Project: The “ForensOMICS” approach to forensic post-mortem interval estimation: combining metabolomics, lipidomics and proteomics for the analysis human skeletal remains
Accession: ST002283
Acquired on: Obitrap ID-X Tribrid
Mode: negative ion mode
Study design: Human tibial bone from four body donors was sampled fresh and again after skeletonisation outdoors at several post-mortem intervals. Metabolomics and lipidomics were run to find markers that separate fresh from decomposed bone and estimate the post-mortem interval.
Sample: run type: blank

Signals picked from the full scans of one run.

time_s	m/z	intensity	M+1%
751	841.565	2.0e4	-
751	391.895	2.4e4	-
751	608.319	2.3e4	-
751	1138.806	2.2e4	-
751	924.709	2.1e4	-
752	561.346	2.1e4	-
752	972.662	2.1e4	-
752	377.243	3.0e4	-
752	929.596	2.6e4	-
752	897.655	3.5e4	-
752	844.797	2.3e4	-
752	1029.683	2.2e4	-
752	673.392	2.1e4	-
752	764.454	2.0e4	-
752	1118.862	2.0e4	-
752	942.781	2.4e4	-
752	607.324	2.4e4	-
752	890.637	2.2e4	-
752	527.869	2.0e4	-
753	658.809	2.2e4	-
753	703.444	2.2e4	-
753	690.763	2.1e4	-
753	970.646	2.7e4	-
753	590.822	2.5e4	-
753	576.861	2.8e4	-
753	1194.925	2.6e4	-
753	995.768	2.3e4	-
754	990.698	2.3e4	-
754	919.598	2.1e4	-
754	522.835	3.3e4	-
754	527.287	2.6e4	-
754	1006.615	2.6e4	-
754	972.652	2.3e4	86
754	363.940	2.2e4	-
755	842.783	2.2e4	-
755	1169.860	2.3e4	-
755	494.151	2.3e4	-
755	1145.815	2.2e4	-
755	781.571	2.1e4	-
756	913.580	2.4e4	-
756	584.810	2.2e4	-
757	830.756	2.1e4	-
757	527.870	2.5e4	-
757	1228.868	2.2e4	-
757	684.754	2.2e4	-
757	918.673	3.2e4	-
757	752.410	2.1e4	-
757	919.599	2.0e4	-
757	972.661	2.0e4	-
758	662.827	3.5e4	-
758	874.701	2.8e4	-
758	1182.897	2.5e4	-
758	764.769	2.3e4	-
758	942.778	2.1e4	-
758	720.786	2.1e4	-
758	652.798	2.0e4	-
758	892.626	2.2e4	-
759	692.848	2.0e4	-
759	487.305	2.9e4	-
759	913.579	2.1e4	-
760	561.344	2.4e4	-
760	840.470	2.4e4	-
760	948.740	2.3e4	-
760	733.581	2.6e4	-
760	1047.658	2.3e4	-
760	722.406	2.1e4	-
760	511.883	2.0e4	-
760	752.409	2.0e4	-
760	969.644	3.0e4	-
760	1155.829	2.9e4	-
760	891.676	2.8e4	-
760	766.782	2.2e4	-
760	914.579	2.2e4	-
760	994.639	2.3e4	-
761	1112.856	3.0e4	-
761	1187.870	2.7e4	-
761	685.422	2.4e4	-
761	508.874	3.1e4	-
761	477.342	2.6e4	-
761	536.197	2.5e4	-
761	1040.733	2.5e4	-
761	943.636	2.1e4	-
762	924.709	2.4e4	-
762	413.123	2.3e4	-
763	637.322	2.7e4	-
763	877.557	2.5e4	-
764	1028.686	3.4e4	-
764	377.243	3.0e4	-
764	658.810	2.0e4	-
764	756.462	2.0e4	-
764	1137.800	2.6e4	-
764	844.798	2.1e4	-
764	959.718	3.5e4	-
764	488.886	2.4e4	-
764	1128.818	2.2e4	-
764	412.272	2.2e4	-
764	850.815	2.6e4	-
764	395.263	2.2e4	-
765	1029.685	2.5e4	-
765	1228.866	2.2e4	-
765	947.737	2.8e4	-
765	721.410	2.3e4	-
765	890.637	2.1e4	-
765	960.717	2.2e4	-
765	1184.895	2.1e4	-
765	891.676	2.2e4	-
766	913.578	2.5e4	-
766	1044.697	2.2e4	-
766	1118.862	2.1e4	-
766	1183.893	2.4e4	-
767	377.243	2.8e4	-
767	848.669	2.8e4	-
768	844.796	2.1e4	-
768	1181.894	2.2e4	-
768	561.346	2.6e4	-
768	1053.797	2.7e4	-
768	1055.865	2.4e4	-
769	644.380	2.2e4	-
769	971.645	2.1e4	-
769	903.599	3.3e4	46
769	1169.861	2.7e4	-
769	1071.729	2.6e4	-
769	919.597	2.4e4	-
769	1006.615	2.3e4	-
769	752.410	2.2e4	-
769	454.847	2.2e4	-
769	420.898	2.1e4	-
769	652.799	2.1e4	-
770	948.740	2.5e4	-
771	1035.684	3.0e4	-
771	766.782	2.4e4	-
771	944.625	2.1e4	-
771	612.298	2.6e4	-
771	477.156	2.6e4	-
771	924.709	2.3e4	-
771	583.213	2.1e4	-
772	686.752	2.7e4	-
772	972.661	2.5e4	-
772	960.716	2.3e4	-
772	397.887	2.2e4	-
772	1056.867	2.1e4	-
772	589.899	2.0e4	-
773	1047.659	2.2e4	-
773	710.362	2.0e4	-
773	644.848	2.2e4	-
773	971.646	2.2e4	-
773	1063.828	2.1e4	-
773	516.823	2.1e4	-
773	875.611	2.9e4	-
773	1144.796	2.0e4	-
774	398.885	3.0e4	-
774	1039.729	2.9e4	-
774	956.636	2.6e4	-
774	548.780	2.5e4	-
774	1181.894	2.2e4	-
774	643.373	2.1e4	-
774	703.444	2.4e4	-
774	994.639	2.2e4	-
774	1188.874	2.1e4	-
774	1015.818	2.9e4	-
774	1122.887	2.8e4	-
774	672.856	2.2e4	-
774	527.288	2.2e4	-
774	1219.840	2.0e4	-
775	579.870	2.2e4	-
775	730.814	2.4e4	-
775	554.789	2.2e4	-
775	721.410	2.1e4	-
776	1040.733	2.5e4	-
776	1182.897	2.2e4	-
776	919.598	2.3e4	-
777	686.752	2.9e4	-
777	673.392	2.2e4	-
777	559.306	2.0e4	-
777	600.851	2.1e4	-
777	391.895	2.1e4	-
777	754.739	2.1e4	-
777	911.582	2.1e4	-
778	913.578	2.4e4	85
778	840.470	2.2e4	-
778	1029.833	2.2e4	-
778	710.363	2.0e4	-
778	971.644	2.1e4	-
778	1182.896	2.1e4	-
778	960.718	2.0e4	-
779	616.767	2.7e4	-
779	924.709	2.1e4	-
779	947.737	2.4e4	-
779	482.790	2.1e4	-
779	1055.865	2.8e4	-
779	443.895	2.3e4	-
779	377.243	2.9e4	-
779	1188.875	2.0e4	-
779	956.640	2.7e4	-
780	1154.825	2.8e4	-
780	1145.813	2.9e4	-
781	891.676	2.8e4	86
781	600.851	2.5e4	-
781	588.823	2.5e4	-
781	875.611	2.2e4	-
781	833.565	2.8e4	-
781	1155.828	2.7e4	-
782	903.600	2.4e4	-
782	685.421	3.2e4	-
782	1228.866	2.7e4	-
782	527.288	2.1e4	-
782	1187.871	2.0e4	-
783	1137.800	2.1e4	-
783	768.780	2.2e4	-
783	721.410	2.0e4	-
784	1007.798	3.5e4	-
784	995.768	2.2e4	-
784	906.693	3.1e4	-
784	530.864	2.7e4	-
784	1122.887	2.5e4	-
784	527.870	2.2e4	-
784	590.822	2.6e4	-
785	990.697	2.8e4	-
785	673.392	2.3e4	-
785	942.779	2.6e4	-
785	766.576	2.4e4	-
785	828.585	2.2e4	-
785	384.860	2.1e4	-
785	848.670	2.1e4	-
785	422.300	2.1e4	-
785	634.820	2.0e4	-
785	907.694	2.6e4	-
785	780.564	2.5e4	-
785	956.645	2.5e4	-
786	612.298	2.2e4	-
786	1181.892	2.6e4	85
786	536.197	3.1e4	-
786	1056.867	2.5e4	-
786	1035.684	2.8e4	-
786	971.644	2.2e4	-
786	1063.828	2.2e4	-
787	1235.971	3.2e4	-
787	1112.855	2.6e4	-
787	684.755	2.1e4	-
787	579.870	2.0e4	-
787	1040.733	2.6e4	-
787	1118.862	2.3e4	-
787	799.426	2.2e4	-
787	730.814	2.1e4	-
787	488.885	2.2e4	-
789	537.899	2.3e4	-
789	511.883	2.2e4	-
789	637.322	2.1e4	-
789	359.261	2.7e4	-
790	643.375	2.3e4	-
790	644.380	2.1e4	-
790	1029.832	2.2e4	-
790	1137.799	2.2e4	-
790	1184.895	2.0e4	-
791	1080.837	2.6e4	-
791	924.709	2.5e4	-
791	1013.816	2.3e4	-
791	668.839	2.2e4	-
791	377.243	3.1e4	-
791	644.848	2.6e4	-
791	786.840	2.7e4	-
791	390.878	2.1e4	-
792	527.288	2.3e4	-
792	1183.893	2.5e4	-
792	1188.873	2.5e4	-
792	754.739	2.2e4	-
793	914.678	2.7e4	-
793	598.852	2.4e4	-
793	652.798	2.4e4	-
793	917.679	2.1e4	-
793	1055.864	2.3e4	-
793	1228.867	2.9e4	-
793	802.584	2.2e4	-
794	913.604	2.5e4	-
794	482.790	2.5e4	-
794	391.895	2.2e4	-
794	480.793	2.3e4	-
794	892.677	2.0e4	-
794	903.599	2.1e4	-
794	1111.768	2.0e4	-
795	1016.821	2.4e4	-
795	780.563	2.4e4	-
795	589.899	2.2e4	-
795	1145.817	2.4e4	-
795	668.839	2.3e4	-
795	601.376	2.0e4	-
796	584.811	2.2e4	-
796	535.384	2.0e4	-
796	1187.870	2.6e4	-
797	896.655	2.3e4	-
797	733.438	2.0e4	-
797	1181.894	3.5e4	-
797	642.834	2.6e4	-
797	948.739	2.1e4	-
797	971.643	2.4e4	-
797	618.350	2.0e4	-
799	703.443	2.8e4	-
799	1040.732	2.8e4	-
799	766.781	2.4e4	-
799	411.285	2.2e4	-
799	875.699	2.4e4	-
799	1155.827	2.3e4	-
799	477.156	2.2e4	-
799	792.607	2.2e4	-
799	1035.684	2.6e4	-
799	480.793	2.5e4	-
800	1181.892	3.1e4	-
800	644.848	2.2e4	-
800	1039.730	2.7e4	-
800	713.413	2.2e4	-
800	395.263	2.2e4	-
800	991.793	2.2e4	-
800	548.780	2.1e4	-
800	1184.893	2.0e4	-
800	488.322	2.3e4	-
801	972.651	2.3e4	-
801	516.823	2.4e4	-
801	1053.798	2.4e4	-
801	919.599	2.2e4	-
801	1013.821	2.1e4	-
801	473.253	2.9e4	-
801	412.271	2.2e4	-
802	760.525	2.9e4	-
802	1029.834	2.2e4	-
802	941.778	3.1e4	-
802	956.645	2.9e4	-
802	722.405	2.0e4	-
802	1118.861	2.6e4	-
802	1056.866	2.4e4	-
802	417.285	2.1e4	-
802	413.123	2.5e4	-
802	643.374	2.1e4	-
802	799.427	2.1e4	-
803	428.843	2.4e4	-
803	420.897	2.1e4	-
803	823.540	2.4e4	-
803	1013.816	2.2e4	-
803	1227.866	3.5e4	-
803	1030.835	2.2e4	-
803	972.653	2.0e4	-
804	906.693	2.3e4	-
804	768.780	2.1e4	-
804	1070.806	2.1e4	-
804	792.608	2.1e4	-
805	519.388	2.7e4	-
806	1033.683	4.0e4	-
806	1076.818	2.1e4	-
806	356.844	3.0e4	-
806	537.899	2.3e4	-
807	469.127	2.1e4	-
807	1080.839	2.0e4	-
807	384.860	2.1e4	-
807	947.737	2.8e4	76
807	1137.799	2.4e4	-
807	752.410	2.4e4	-
807	823.540	2.3e4	-
807	370.075	2.0e4	-
808	1071.729	2.8e4	-
808	841.565	2.4e4	-
808	710.363	2.0e4	-
808	1225.939	2.1e4	-
808	939.702	2.2e4	-
808	982.763	2.1e4	-
809	700.793	2.6e4	-
809	607.324	2.1e4	-
809	1223.934	2.1e4	-
809	377.248	2.2e4	-
809	948.739	2.1e4	-
810	535.384	2.3e4	-
810	413.189	2.3e4	-
811	1145.820	3.3e4	-
811	1170.862	3.0e4	-
811	799.427	2.5e4	-
811	727.387	4.0e4	-
811	1188.873	3.6e4	-
811	466.301	3.3e4	-
811	1228.867	3.0e4	-
811	601.376	2.7e4	-
811	1236.972	2.6e4	-
811	904.602	2.1e4	-
811	847.667	2.3e4	-
812	685.422	2.6e4	-
812	754.739	2.4e4	-
812	721.410	2.3e4	-
812	733.582	2.1e4	-
812	411.192	2.0e4	-
812	1016.820	2.2e4	-
814	850.815	2.3e4	-
814	684.754	2.0e4	-
814	840.786	2.8e4	-
814	644.380	2.3e4	-
814	600.851	2.2e4	-
814	473.253	2.7e4	-
814	520.836	2.3e4	-
815	1184.893	2.2e4	-
815	1013.817	2.9e4	-
815	1029.833	2.1e4	68
816	1217.842	4.0e4	-
816	938.700	4.0e4	-
816	633.342	2.2e4	-
